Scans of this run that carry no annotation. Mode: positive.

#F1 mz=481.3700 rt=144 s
Peak m/z     intensity
115.0832     4
123.0008     6
212.0368     100
213.0418     7
236.1906     7
254.1967     19
290.2312     18
306.2283     9
381.3026     11
479.3048     31

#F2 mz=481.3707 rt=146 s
Peak m/z     intensity
100.0835     8
122.0317     5
173.1326     5
212.0366     100
213.0415     6
214.0332     4
236.1882     7
254.1981     12
290.2344     9
306.2279     5
343.1407     4
345.2139     6
364.3096     4
381.3083     6
479.2198     5
479.3053     23

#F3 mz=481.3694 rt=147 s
Peak m/z     intensity
117.0655     6
212.0358     100
213.0368     6
237.0445     6
254.1974     14
255.2024     6
290.2333     14
291.2387     9
311.1417     8
381.3037     6
382.3063     6
479.3048     38

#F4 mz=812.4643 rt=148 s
Peak m/z     intensity
114.0642     7
116.0432     13
123.0909     5
142.0627     26
143.0677     5
168.0819     6
182.0441     16
199.1245     26
229.1387     9
256.1768     27
257.1924     6
331.1368     5
359.1355     20
360.1337     5
369.2672     100
370.2705     24
389.1464     5
424.3087     5
444.1893     64
445.1945     15
454.3282     10
455.3202     7
499.2578     8
557.2776     28
558.2777     18
584.3120     7
613.2616     5
697.3969     10
698.3934     5
794.4801     5
812.4633     16

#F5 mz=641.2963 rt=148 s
Peak m/z     intensity
86.0635      5
216.0880     10
345.1804     6
390.1942     5
565.2355     12
567.2670     7
581.2684     16
582.2689     5
593.2288     6
611.2448     6
639.2188     7
639.2657     17
641.2977     100

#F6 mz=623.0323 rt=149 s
Peak m/z     intensity
287.9362     4
289.9315     7
290.9169     4
331.9444     13
333.9396     4
351.9517     8
353.9472     4
373.9562     4
393.9637     19
395.9610     4
413.9705     14
415.9657     11
455.9822     17
457.9770     5
475.9904     20
477.9861     35
478.9848     4
540.0041     91
541.0060     10
558.0150     29
623.0312     100

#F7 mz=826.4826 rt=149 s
Peak m/z     intensity
123.0859     4
141.1027     3
156.0789     6
182.0983     30
183.0990     4
256.1825     4
359.1312     4
444.1884     4
471.2622     12
472.2666     3
499.2610     51
500.2628     14
501.2579     8
540.3282     5
584.3146     70
585.3124     17
586.3200     7
711.4172     100
712.4178     61
713.4268     8
714.4211     5
823.4476     4

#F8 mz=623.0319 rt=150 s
Peak m/z     intensity
269.9233     4
289.9325     6
290.9165     4
329.9478     4
331.9445     11
333.9385     5
351.9511     8
353.9487     4
393.9641     21
413.9705     12
415.9670     13
455.9842     19
457.9812     6
475.9908     20
477.9858     34
478.9881     5
540.0041     91
541.0081     10
558.0150     28
623.0316     100

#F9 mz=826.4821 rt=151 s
Peak m/z     intensity
123.0901     10
156.0804     3
182.0457     2
182.0977     29
213.1421     6
256.1785     3
471.2667     10
472.2671     4
479.2839     2
481.2489     3
499.2586     45
500.2636     15
501.2641     5
540.3255     4
541.3273     2
571.2892     2
584.3156     58
585.3170     26
586.3143     6
644.0203     2
711.4177     100
712.4218     47
713.4188     12
714.4197     3
747.0134     2

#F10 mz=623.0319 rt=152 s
Peak m/z     intensity
289.9310     5
331.9443     9
351.9526     8
373.9573     4
393.9645     17
395.9621     4
413.9719     11
415.9667     11
455.9839     16
457.9781     5
475.9903     16
477.9853     33
478.9877     4
540.0040     85
541.0054     9
558.0142     28
559.0181     4
623.0319     100

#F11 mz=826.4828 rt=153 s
Peak m/z     intensity
121.0371     3
123.0913     6
141.1018     4
182.0414     4
182.0983     26
183.1028     2
213.1415     5
254.1433     3
264.1144     5
322.1729     2
359.1273     2
438.3177     3
444.1805     4
471.2635     14
472.2693     4
499.2623     44
500.2633     9
501.2496     2
540.3210     8
571.2838     4
584.3150     58
585.3203     23
586.3129     5
711.4180     100
712.4205     39
713.4179     17
747.0188     2

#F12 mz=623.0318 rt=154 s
Peak m/z     intensity
269.9235     3
289.9319     5
331.9440     10
351.9514     6
353.9483     4
393.9634     16
413.9710     10
415.9659     10
455.9829     14
457.9787     5
475.9888     18
477.9851     28
478.9871     4
540.0034     79
541.0080     9
558.0151     25
623.0313     100

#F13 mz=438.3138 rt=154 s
Peak m/z     intensity
107.0564     3
135.0936     1
139.0121     21
157.0258     3
171.0432     8
196.0263     3
214.0350     3
290.2332     100
291.2373     20
438.3119     52

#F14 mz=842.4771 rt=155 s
Peak m/z     intensity
100.0814     7
116.0429     11
121.0386     13
128.0808     5
156.0795     20
182.0432     7
183.1290     21
199.0874     5
199.1272     14
211.1267     36
212.1330     4
229.1381     8
243.1540     8
256.1761     28
257.1801     4
331.1381     4
359.1344     13
360.1438     4
383.2825     100
384.2859     22
385.2894     4
387.1339     4
430.1756     9
442.1736     31
443.1755     7
460.1852     13
484.3376     5
499.2588     6
569.2776     17
570.2806     9
582.2978     7
709.3991     6
812.4705     6
824.4673     11
825.4717     8
842.4724     8

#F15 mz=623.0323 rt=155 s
Peak m/z     intensity
289.9303     6
331.9443     9
333.9402     4
351.9512     6
353.9467     4
393.9634     17
413.9716     10
415.9670     12
455.9832     16
457.9783     5
475.9910     17
477.9852     31
540.0042     86
541.0082     9
558.0155     27
623.0317     100

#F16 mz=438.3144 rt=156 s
Peak m/z     intensity
107.0566     3
115.0055     1
139.0123     25
140.0180     2
157.0246     2
158.0934     1
171.0416     9
171.9822     1
196.0242     4
214.0359     4
215.0417     1
290.2336     100
291.2370     24
292.2410     3
438.3136     58

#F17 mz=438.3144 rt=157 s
Peak m/z     intensity
107.0571     3
139.0126     23
140.0159     1
140.0822     3
153.9730     2
158.0963     2
171.0419     8
171.9863     3
178.0128     2
196.0249     8
214.0370     10
215.0395     2
290.2339     100
291.2376     16
367.0296     2
438.3135     49

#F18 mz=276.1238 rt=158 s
Peak m/z     intensity
173.9215     3
195.0704     4
196.0836     4
201.0754     12
202.0835     15
203.0871     7
204.0956     3
208.0812     16
209.0890     22
210.0980     20
213.0764     3
215.0903     5
216.0970     14
217.1069     10
218.1104     5
220.0838     3
222.0853     6
223.1040     17
224.1152     22
230.0966     12
231.1234     3
232.1105     7
234.0615     3
237.1048     100
238.1081     7
244.1116     9
246.1092     25
247.1206     3
251.1081     2
253.1179     3
274.2644     7

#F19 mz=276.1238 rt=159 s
Peak m/z     intensity
195.0812     6
196.0796     5
201.0701     5
202.0820     14
207.0780     6
208.0818     15
209.0895     20
210.0978     13
214.0905     4
215.0726     10
215.0909     11
216.0779     8
216.0994     14
217.1038     6
218.1129     6
219.0764     3
222.0789     7
223.0907     14
224.1134     24
230.0968     8
232.1108     7
236.9939     3
237.1045     100
238.1093     6
239.0991     3
244.1136     7
246.1104     41
267.1167     8
274.2618     7

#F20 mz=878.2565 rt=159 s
Peak m/z     intensity
140.0831     100
153.9740     11
158.0951     17
171.0372     13
171.9854     50
196.0246     81
197.0281     11
200.1094     49
207.0157     17
214.0360     92
349.0228     14
367.0339     61
385.0443     20
483.0430     10
519.0185     25
537.0270     10
555.1014     15
591.0777     48
592.0781     20
593.0770     38
594.0792     12
594.1935     35
595.1957     14
636.2064     14
710.1998     23
712.2014     12
746.1794     16
748.1744     15
782.2573     38
783.2656     15
784.2561     17
806.1978     15
818.2334     46
819.2380     20
820.2307     40
878.2542     34

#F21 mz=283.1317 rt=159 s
Peak m/z     intensity
161.1071     4
201.0727     6
208.0834     16
209.0898     20
210.0975     5
215.0901     8
216.0985     11
217.1022     5
222.0826     12
223.0812     6
223.1084     20
224.1119     12
229.1017     8
230.1082     5
231.1201     4
236.0968     8
237.1051     100
238.1084     4
244.1125     6
253.1188     21

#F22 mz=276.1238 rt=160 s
Peak m/z     intensity
175.0723     5
191.1273     5
195.0735     12
201.0749     17
202.0807     13
207.0861     5
208.0834     17
209.0885     16
210.0941     12
215.0765     6
216.0809     12
217.1047     14
218.1156     5
221.0896     5
222.0804     14
223.0929     17
224.1138     22
230.0949     7
230.1192     8
231.1206     9
237.1049     100
238.1049     8
244.1034     9
246.1120     34
274.2613     7

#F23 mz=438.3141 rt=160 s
Peak m/z     intensity
91.0251      1
95.0182      1
107.0567     3
121.0379     1
139.0121     23
140.0174     3
140.0826     2
157.0262     2
171.0415     6
171.9861     3
196.0243     6
214.0360     6
215.0399     2
290.2338     100
291.2377     22
292.2417     1
438.3143     61

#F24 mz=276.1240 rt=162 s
Peak m/z     intensity
179.8573     4
191.1232     5
201.0756     11
202.0813     13
203.0891     11
208.0813     10
209.0899     16
210.0979     7
215.0696     4
215.0897     5
216.0747     5
216.1000     9
218.1128     7
222.0788     12
223.1022     17
224.1125     15
229.0846     9
230.0958     6
231.1035     4
233.1162     5
235.1072     4
237.1048     100
238.1093     8
244.1102     6
246.1122     27
251.1060     5
252.1109     4
274.2617     7

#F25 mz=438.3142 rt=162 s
Peak m/z     intensity
105.0418     1
107.0574     2
114.1016     2
139.0122     25
140.0153     2
140.0828     3
157.0230     2
171.0406     8
171.9866     5
196.0249     6
214.0370     7
237.1018     2
290.2342     100
291.2370     19
292.2398     2
438.3135     64

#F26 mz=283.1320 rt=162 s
Peak m/z     intensity
95.0550      6
133.0742     4
181.0617     6
194.0660     6
195.0713     5
201.0756     5
208.0767     5
209.0897     16
215.0755     5
215.0901     7
216.0972     8
217.1025     5
222.0773     6
223.0835     10
223.1067     18
224.1112     5
230.1236     5
231.1056     7
233.9869     5
235.1069     5
237.1058     100
238.1096     6
240.2520     4
244.1087     7
246.1199     4
253.1189     23
258.1116     9

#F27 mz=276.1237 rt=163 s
Peak m/z     intensity
107.0585     4
170.9338     4
191.9355     5
201.0723     9
202.0760     6
208.0836     7
209.0908     35
210.0969     11
211.1045     5
215.0729     11
215.0888     10
216.0972     22
217.1086     6
218.1141     6
222.0795     6
223.1009     12
224.1154     11
230.0898     4
231.0805     5
232.1105     5
236.0969     4
237.1051     100
238.1153     8
239.1018     5
244.1165     7
246.1102     13
267.1180     5
268.1180     4
274.2618     12

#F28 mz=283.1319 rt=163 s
Peak m/z     intensity
107.0585     5
133.0776     6
163.1280     5
195.0744     6
202.0889     5
208.0790     9
209.0912     14
210.0959     8
215.0922     14
216.0963     7
221.0965     5
222.0795     6
223.0956     19
224.1118     6
229.0868     5
230.1143     6
231.1221     8
236.0818     5
237.1046     100
244.1152     9
253.1202     12

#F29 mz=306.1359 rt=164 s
Peak m/z     intensity
201.0728     2
202.0815     2
203.0901     2
208.0816     4
209.0887     7
210.0968     5
215.0860     2
216.0978     6
217.1048     4
218.1120     4
222.0825     3
223.1049     9
224.1144     17
229.0900     2
230.1014     6
231.1211     3
232.1114     4
235.1084     2
236.0983     2
237.1053     100
238.1107     7
239.1046     5
244.1119     14
245.1169     2
246.1109     48
247.1143     3
251.1045     6
252.1101     2
253.1194     20
254.1246     2
258.1116     13
259.1179     2
260.1091     2
267.1174     14

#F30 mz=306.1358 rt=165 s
Peak m/z     intensity
195.0758     1
201.0750     2
202.0801     3
208.0819     5
209.0889     5
210.0988     6
211.1026     2
215.0880     2
216.0990     7
217.1060     4
218.1132     3
222.0830     3
223.1052     12
224.1138     19
229.0894     2
230.1119     9
231.1212     6
232.1137     4
236.0894     3
237.1052     100
238.1096     7
239.1035     9
244.1128     14
246.1111     47
247.1131     3
251.1037     7
252.1099     1
253.1190     24
254.1246     2
258.1118     12
259.1158     2
260.1088     2
267.1171     12

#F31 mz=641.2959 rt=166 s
Peak m/z     intensity
186.0985     5
479.2365     6
537.2489     7
539.2687     6
551.2152     4
552.2579     5
563.2655     7
565.2562     7
567.1948     5
567.2625     4
568.2689     18
569.2719     9
581.2766     8
582.2690     5
595.2860     7
597.3113     18
598.3134     4
609.2709     11
623.2837     12
624.3025     7
638.2656     5
639.2476     8
639.4435     61
641.2954     100

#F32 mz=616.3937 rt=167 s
Peak m/z     intensity
331.9453     4
377.2337     23
378.2400     6
389.2709     28
390.2740     9
393.9623     7
413.9696     3
415.9699     4
423.2375     2
433.2617     14
434.2706     3
455.9817     5
466.2341     3
467.2316     8
468.2413     2
475.9879     4
477.9884     8
495.2657     3
496.2688     4
535.2554     2
538.2569     4
539.2577     8
540.0037     19
540.2620     24
541.2693     4
553.2751     7
558.0133     7
567.2879     8
568.2972     6
569.3024     28
570.3049     4
598.3818     2
612.2894     5
613.2927     100
614.2964     25
616.3926     81

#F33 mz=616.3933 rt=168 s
Peak m/z     intensity
287.9358     2
311.9379     2
331.9458     4
351.9533     2
353.9451     2
377.2343     36
378.2368     8
389.2712     40
390.2737     11
393.9612     6
413.9724     4
415.9709     2
433.2632     15
434.2680     2
455.9829     5
457.9784     2
466.2245     2
467.2311     5
475.9902     8
477.9850     7
495.2601     2
496.2703     3
539.2599     4
540.0050     20
540.2630     13
541.2661     2
558.0182     7
567.2881     3
568.2942     3
569.3027     13
570.3085     2
598.3815     3
612.2902     2
613.2914     38
614.2939     10
616.3933     100

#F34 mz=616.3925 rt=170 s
Peak m/z     intensity
269.9240     3
289.9331     2
311.9377     2
331.9424     4
351.9491     3
352.9381     2
353.9443     2
377.2344     46
378.2383     13
379.2363     2
389.2694     47
390.2744     12
393.9655     6
413.9721     7
415.9655     4
433.2629     18
434.2674     4
455.9795     7
457.9746     2
475.9886     9
477.9854     13
496.2729     2
538.2553     2
539.2540     2
540.0043     24
540.2628     6
558.0169     9
567.2856     3
569.3034     8
570.3021     2
598.3825     3
599.3842     2
606.2092     2
613.2906     19
614.2930     5
616.3915     100

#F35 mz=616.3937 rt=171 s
Peak m/z     intensity
267.9231     2
269.9256     3
289.9326     2
289.9942     2
290.9168     4
331.9450     8
333.9414     2
349.9561     2
351.9506     4
373.9538     3
377.2344     36
378.2372     8
389.2704     45
390.2733     8
391.2729     2
391.9642     2
393.9643     11
413.9742     5
415.9683     3
433.2630     22
434.2653     7
455.9825     6
457.9795     2
467.2316     3
475.9917     9
477.9855     13
540.0037     33
540.2628     5
558.0145     11
568.2942     2
569.2979     4
570.2996     2
598.3796     3
613.2926     15
614.2980     3
616.3931     100

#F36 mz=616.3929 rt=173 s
Peak m/z     intensity
125.9650     3
247.9126     3
269.9289     3
287.9372     3
289.9294     4
290.9193     3
291.9268     3
311.9387     2
329.9456     4
331.9442     6
333.9410     3
351.9524     5
373.9583     4
377.2338     43
378.2387     9
389.2712     39
390.2715     12
391.2762     3
393.9648     12
395.9585     3
413.9703     8
415.9649     7
433.2624     16
434.2634     3
455.9820     14
457.9807     5
475.9925     14
477.9847     16
540.0056     42
540.2539     3
558.0170     14
569.2964     3
598.3806     4
606.2149     3
613.2922     9
616.3930     100

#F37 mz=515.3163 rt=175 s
Peak m/z     intensity
102.0627     4
236.1876     4
255.2156     5
256.2191     3
312.2795     16
313.2860     7
513.2136     7
513.2667     4
513.4014     3
515.3162     100

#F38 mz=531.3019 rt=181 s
Peak m/z     intensity
150.0287     1
223.1149     4
259.0918     11
260.0948     1
275.0880     1
331.1519     6
332.1559     2
376.2383     9
377.2407     2
531.3015     100

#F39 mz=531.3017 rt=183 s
Peak m/z     intensity
150.0292     2
223.1149     3
259.0922     10
260.0955     1
275.0873     1
304.1773     1
331.1540     7
332.1575     1
376.2387     7
377.2424     1
404.2333     1
531.3017     100

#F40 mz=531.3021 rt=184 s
Peak m/z     intensity
150.0298     1
223.1142     3
259.0919     12
260.0954     2
275.0875     1
304.1779     1
331.1536     8
332.1573     1
376.2386     8
377.2427     2
531.3022     100

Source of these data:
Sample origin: Moorena bouillonii
Mass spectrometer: impact HD
Study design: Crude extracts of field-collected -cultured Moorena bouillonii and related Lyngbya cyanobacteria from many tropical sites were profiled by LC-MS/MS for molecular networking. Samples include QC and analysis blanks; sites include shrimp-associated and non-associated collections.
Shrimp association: shrimp
Setting: Solomon Islands
Extract: dichloromethane-methanol (2:1)
Material: cyanobacterial biomass
Dataset: Moorena bouillonii extracts
